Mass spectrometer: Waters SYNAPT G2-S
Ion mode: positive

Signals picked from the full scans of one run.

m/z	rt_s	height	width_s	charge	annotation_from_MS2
625.515	110	5.1e4	13	-
806.419	110	3.5e4	23	-
133.086	110	3.2e4	23	-
601.514	110	2.6e4	17	-
594.373	110	2.6e4	26	-
339.288	110	1.8e4	17	-
651.531	110	1.1e4	18	-
562.346	110	9.4e3	30	-
277.104	113	2.3e4	16	-
305.156	113	1.4e4	12	-
261.130	113	1.2e4	16	-
514.281	118	3.0e3	26	-
195.122	118	1.7e3	21	-
316.211	118	1.5e3	21	-
515.313	118	1.3e3	26	-
323.196	118	1.2e3	63	-
473.263	122	2.3e3	21	-
663.454	122	2.1e3	50	-
309.216	122	1.9e3	46	-
373.234	122	1.4e3	24	-
122.024	122	1.4e3	21	-
379.305	122	1.3e3	34	-
376.259	122	1.2e3	26	-
179.064	122	1.2e3	34	-
134.118	122	1.2e3	121	-
813.491	122	1.2e3	29	-
136.040	125	4.3e3	24	-
821.519	125	2.8e3	41	-
153.066	130	1.7e3	36	-
725.519	130	1.2e3	55	-
792.547	134	3.2e3	41	-
790.531	134	2.7e3	41	-
829.529	139	1.8e3	29	-
849.441	142	8.3e3	41	-
828.511	142	8.1e3	29	1
822.538	142	4.1e3	46	-
785.484	142	3.3e3	41	-
489.313	142	1.8e3	29	-
786.497	142	1.5e3	41	-
631.320	142	1.2e3	54	-
791.543	147	2.5e3	21	-
363.140	147	2.3e3	24	-
846.517	147	1.9e3	38	-
791.567	147	1.8e3	53	-
436.773	147	1.7e3	25	2
744.554	147	1.4e3	37	-
407.167	147	1.3e3	63	-
467.298	147	1.3e3	37	-
555.350	151	2.4e3	29	2
511.327	151	2.0e3	24	2
725.225	151	1.8e3	50	-
543.803	151	1.7e3	25	-
676.413	151	1.2e3	37	-
510.243	155	1.7e3	34	-
565.814	155	1.5e3	33	-
502.812	155	1.5e3	21	-
576.281	155	1.3e3	16	2
381.151	155	1.3e3	25	-
319.115	159	1.0e4	37	1
621.390	159	2.6e3	29	-
643.404	159	2.2e3	22	-
577.365	159	2.1e3	29	2
599.378	159	2.1e3	25	-
620.306	159	2.0e3	17	-
337.125	159	1.8e3	33	-
587.829	159	1.7e3	29	2
642.320	159	1.6e3	17	-
703.572	159	1.6e3	25	1
636.383	159	1.6e3	49	-
609.840	159	1.5e3	24	-
598.293	159	1.5e3	20	-
488.230	159	1.4e3	41	-
466.215	159	1.2e3	49	-
464.280	163	5.8e3	46	1
779.147	163	4.1e3	132	-
665.415	163	2.4e3	22	-
318.130	163	1.6e3	41	-
687.427	163	1.5e3	17	-
154.098	163	1.4e3	33	-
532.257	163	1.3e3	25	-
169.134	168	5.0e3	161	1
150.055	168	1.9e3	24	-
143.030	168	1.5e3	20	-
159.008	168	1.3e3	20	-
709.442	168	1.2e3	29	-
781.147	171	3.0e3	87	1
580.358	171	2.2e3	45	-
181.170	171	2.1e3	258	-
606.292	176	3.8e3	42	1
780.148	180	3.2e3	91	-
707.128	180	2.0e3	99	1
544.337	183	3.0e4	49	1	LPC 20:4, C28H50NO7P [M+H]+
568.337	183	2.8e4	49	1	LPC 22:6, C30H50NO7P [M+H]+
566.319	183	1.7e3	58	-
590.319	183	1.5e3	46	-
582.293	188	3.8e3	49	1
209.172	188	2.2e3	217	-
550.626	188	1.9e3	185	1
524.369	192	7.0e4	37	1	LPC 18:0, C26H54NO7P [M+H]+
562.324	192	8.7e3	34	1
526.290	192	7.4e3	46	1
361.273	192	6.7e3	37	1
560.308	192	5.7e3	44	1
542.321	192	5.6e3	54	1
194.154	192	4.0e3	178	-
705.129	192	3.9e3	99	1
548.366	192	1.8e3	29	-
476.308	192	1.5e3	25	-
191.022	192	1.4e3	20	-
520.337	197	5.9e4	44	1	LPC 18:2, C26H50NO7P [M+H]+
522.352	197	4.1e4	41	1
184.073	197	1.8e4	58	1
502.291	197	9.3e3	51	1
558.293	197	8.1e3	41	1
592.208	197	6.0e3	124	-
385.273	197	4.5e3	46	1
510.354	197	4.0e3	32	1
226.180	197	2.9e3	217	-
540.244	197	2.4e3	37	-
506.358	197	1.9e3	42	-
131.002	197	1.4e3	20	-
175.045	197	1.2e3	20	-
538.278	200	4.1e3	98	1
802.243	200	3.7e3	115	-
594.207	200	1.6e3	103	-
502.327	200	1.2e3	46	-
808.587	200	1.2e3	29	-
496.338	205	3.0e5	34	1	LPC 16:0, C24H50NO7P [M+H]+
480.276	205	3.8e4	107	1
534.293	205	3.0e4	37	1
498.286	205	1.4e4	115	1
518.319	205	1.4e4	37	1
554.252	205	1.1e4	124	1
478.327	205	7.0e3	37	1
104.108	205	4.2e3	37	-
445.226	205	1.7e3	24	-
355.262	205	1.6e3	46	-
337.273	205	1.5e3	37	-
528.309	205	1.4e3	37	-
459.246	205	1.3e3	34	-
803.234	205	1.3e3	36	-
227.182	205	1.2e3	41	-
560.261	205	1.2e3	98	-
494.322	209	7.9e3	42	1
130.123	209	2.0e3	12	-
429.238	209	1.2e3	168	-
482.322	212	5.7e3	37	1
478.292	212	1.4e3	49	-
480.307	217	4.8e3	32	1
209.154	217	2.2e3	209	-
836.543	217	1.3e3	34	-
356.070	217	1.3e3	116	-
627.532	221	1.3e4	36	1
625.516	221	3.2e3	41	1
751.228	221	2.4e3	124	-
800.245	226	8.5e3	120	-
153.139	226	4.6e3	37	1
599.500	226	4.6e3	37	1
601.516	226	2.1e3	29	1
436.282	226	1.8e3	32	-
492.246	226	1.4e3	29	-
268.104	229	2.7e4	24	1
136.062	229	2.2e4	29	1
454.291	229	6.5e3	37	1
114.067	229	2.8e3	20	-
313.273	229	1.9e3	45	1
760.582	229	1.3e3	61	-
361.365	234	2.4e3	173	-
142.086	234	2.4e3	25	-
149.024	234	1.4e3	278	-
808.513	234	1.2e3	42	1
302.196	238	3.4e3	17	-
575.501	238	1.9e3	29	1
320.988	238	1.8e3	25	-
267.059	238	1.6e3	20	-
305.014	238	1.5e3	29	-
726.226	238	1.4e3	98	-
113.035	238	1.4e3	20	-
727.227	238	1.3e3	58	-
836.531	238	1.3e3	37	1
289.040	238	1.2e3	25	-
356.965	238	1.2e3	20	-
332.330	241	3.8e4	294	-
799.244	241	1.1e4	111	-
801.243	241	6.6e3	115	-
284.331	241	2.8e3	290	-
725.226	241	1.8e3	103	-
283.032	241	1.7e3	20	-
112.896	241	1.2e3	42	-
212.237	241	1.2e3	153	-
240.268	246	1.9e3	251	-
254.117	246	1.4e3	32	1
188.176	249	6.1e3	115	-
514.532	249	2.2e3	265	1
326.377	249	1.5e3	258	-
462.265	254	3.4e4	103	1
304.299	254	2.0e4	294	-
533.324	254	8.8e3	115	1
337.252	254	5.9e3	98	1
576.234	254	4.6e3	110	1
319.241	254	3.1e3	91	1
230.248	254	2.4e3	270	-
458.470	254	2.2e3	245	-
593.211	254	1.8e3	91	-
556.257	254	1.4e3	37	1
539.281	254	1.4e3	69	-
762.206	254	1.2e3	54	-
516.297	258	1.3e4	98	1
333.334	258	9.7e3	294	-
360.361	258	6.6e3	290	-
209.132	258	1.6e3	103	-
482.287	263	1.7e3	57	-
137.046	266	3.9e5	29	1
110.035	266	1.0e4	33	1
119.036	266	1.0e4	29	-
652.333	266	2.2e3	20	1
486.501	266	1.4e3	152	-
212.957	270	1.9e3	25	-
196.983	270	1.2e3	20	-
171.149	274	6.0e3	110	1
159.028	274	2.8e3	33	-
100.076	274	2.6e3	115	-
803.242	274	2.0e3	118	-
235.013	274	1.6e3	25	-
208.169	278	1.1e4	295	-
160.076	278	5.3e3	21	1
175.002	283	6.6e3	37	-
311.039	283	4.1e3	29	-
240.102	286	5.2e4	20	1
758.218	295	2.6e4	172	-
684.200	295	1.9e4	267	-
760.217	295	1.6e4	163	1
260.185	295	2.6e3	37	-
446.051	295	2.5e3	15	-
355.263	295	1.7e3	45	-
497.057	295	1.4e3	15	-
356.070	295	1.3e3	114	-
832.236	298	1.8e4	176	1
444.056	298	2.3e3	15	-
688.197	298	2.2e3	235	-
340.048	298	1.6e3	15	-
501.052	298	1.2e3	15	-
377.145	303	2.1e3	28	-
341.017	311	1.7e3	255	-
316.211	315	5.1e3	32	1
234.963	315	2.7e3	20	-
112.896	315	1.9e3	65	-
175.002	320	1.6e3	33	-
258.279	320	1.6e3	89	-
197.007	320	1.5e3	20	-
334.337	320	1.3e3	262	-
781.144	320	1.3e3	62	1
308.185	323	1.5e3	62	-
365.156	323	1.5e3	94	-
138.055	327	2.4e3	20	-
722.505	327	1.2e3	62	-
751.231	331	1.7e3	57	-
273.167	331	1.7e3	82	-
779.145	335	1.7e3	77	-
439.340	340	1.5e3	25	-
725.223	340	1.2e3	70	1
246.170	343	1.0e4	24	1
721.503	343	2.7e3	60	-
705.129	343	1.3e3	69	-
373.272	348	1.5e3	37	1
277.104	348	1.4e3	94	-
780.145	348	1.3e3	77	-
799.244	351	8.6e3	77	-
355.262	351	3.7e3	33	1
182.190	351	1.6e3	101	-
233.078	351	1.5e3	77	-
321.130	351	1.4e3	90	-
178.144	351	1.3e3	92	-
802.242	360	2.9e3	77	-
361.272	363	1.3e4	17	1
290.159	363	5.7e3	28	1
570.279	363	4.7e3	17	1
659.255	363	3.7e3	21	1
621.299	363	3.2e3	25	1
385.273	363	2.9e3	17	-
546.280	363	1.8e3	25	1
363.287	363	1.6e3	20	-
179.035	363	1.4e3	33	-
308.185	363	1.3e3	53	-
269.225	363	1.2e3	17	-
118.087	368	4.3e3	97	-
603.290	368	3.3e3	25	1
643.283	368	2.6e3	17	1
188.176	372	6.3e3	53	1
344.998	372	4.5e3	28	-
281.106	372	2.7e3	20	-
526.311	372	2.0e3	20	-
229.154	372	1.9e3	53	-
237.117	372	1.6e3	20	-
803.238	372	1.4e3	37	-
137.046	376	5.8e5	20	1
291.069	376	2.4e4	24	1
583.321	376	1.4e4	15	1
110.035	376	1.4e4	20	1
119.036	376	1.3e4	20	-
269.087	376	1.1e4	15	-
159.028	376	9.9e3	24	1
559.147	376	7.6e3	20	1
341.303	376	6.9e3	15	1
575.122	376	4.4e3	24	1
537.164	376	3.6e3	15	-
329.024	376	3.6e3	24	-
565.311	376	3.5e3	15	1
639.285	376	2.9e3	15	-
100.076	376	2.6e3	60	-
327.140	376	2.0e3	20	-
623.312	376	1.9e3	15	-
597.102	376	1.7e3	20	-
235.013	376	1.7e3	20	-
635.057	376	1.4e3	20	-
120.020	376	1.2e3	20	-
307.043	380	8.3e4	28	1
171.149	380	6.2e3	57	1
175.002	380	4.6e3	28	-
134.118	380	2.4e3	158	-
581.304	380	2.1e3	12	1
153.041	380	1.6e3	17	-
578.335	380	1.3e3	28	-
596.352	380	1.2e3	12	-
232.154	383	2.9e4	20	1
577.277	383	4.2e3	20	-
173.081	383	3.3e3	25	-
555.289	383	2.6e3	20	1
240.232	383	2.5e3	40	1
305.158	383	2.1e3	20	-
313.273	383	1.4e3	52	-
309.217	383	1.3e3	110	-
534.309	383	1.3e3	20	-
511.212	383	1.3e3	25	-
120.081	388	9.1e4	17	1	C8H10N+
103.055	388	1.3e4	13	1
166.086	388	7.5e3	17	-
663.451	388	1.7e3	33	1
149.060	388	1.2e3	20	-
118.065	392	6.8e3	25	-
339.191	392	2.2e3	24	-
241.997	392	2.0e3	12	-
379.134	392	1.7e3	28	-
423.162	392	1.6e3	17	-
335.109	392	1.5e3	17	-
382.178	397	2.0e4	28	1
185.098	397	2.8e3	24	-
158.118	400	4.2e5	17	1
645.330	400	3.5e3	13	1
188.071	405	1.9e4	15	1	C11H10NO2+
146.060	405	1.1e4	15	1
338.189	405	1.1e4	32	-
144.081	405	3.4e3	20	-
420.133	405	3.3e3	24	1
256.096	405	2.6e3	15	-
196.073	405	2.2e3	12	-
283.122	405	1.9e3	15	-
159.092	405	1.7e3	15	-
170.060	405	1.7e3	15	-
281.008	405	1.3e3	15	-
142.065	405	1.2e3	15	-
230.139	405	1.2e3	15	-
170.082	408	5.5e3	17	-
132.102	408	3.2e3	24	-
758.564	408	2.6e3	20	1
806.566	408	2.5e3	17	1
332.205	408	2.0e3	15	-
496.338	408	1.7e3	41	1
782.567	408	1.6e3	28	1
310.200	408	1.5e3	20	-
252.171	408	1.4e3	20	-
807.564	408	1.3e3	37	1
786.596	408	1.3e3	17	1
244.078	412	1.4e4	17	-
230.070	412	5.1e3	20	-
301.143	412	4.8e3	12	-
214.092	412	2.9e3	20	-
208.013	412	2.4e3	20	-
323.123	412	2.4e3	12	-
276.181	412	1.9e3	20	-
126.091	412	1.7e3	15	-
112.896	412	1.7e3	23	-
192.040	412	1.7e3	12	-
176.066	412	1.6e3	12	-
285.165	412	1.4e3	12	-
260.052	417	9.7e3	17	-
138.055	417	5.3e3	17	-
835.226	417	1.4e3	25	-
144.102	420	3.7e4	21	1
182.058	420	3.4e3	12	-
104.107	425	1.3e5	28	1
156.042	433	2.4e4	20	1
140.069	433	9.7e3	15	-
153.041	433	5.8e3	20	-
228.952	433	5.2e3	20	1
218.138	433	2.6e3	20	-
216.054	433	2.4e3	15	-
112.053	433	2.2e3	20	-
136.014	433	1.5e3	23	-
235.031	433	1.4e3	15	-
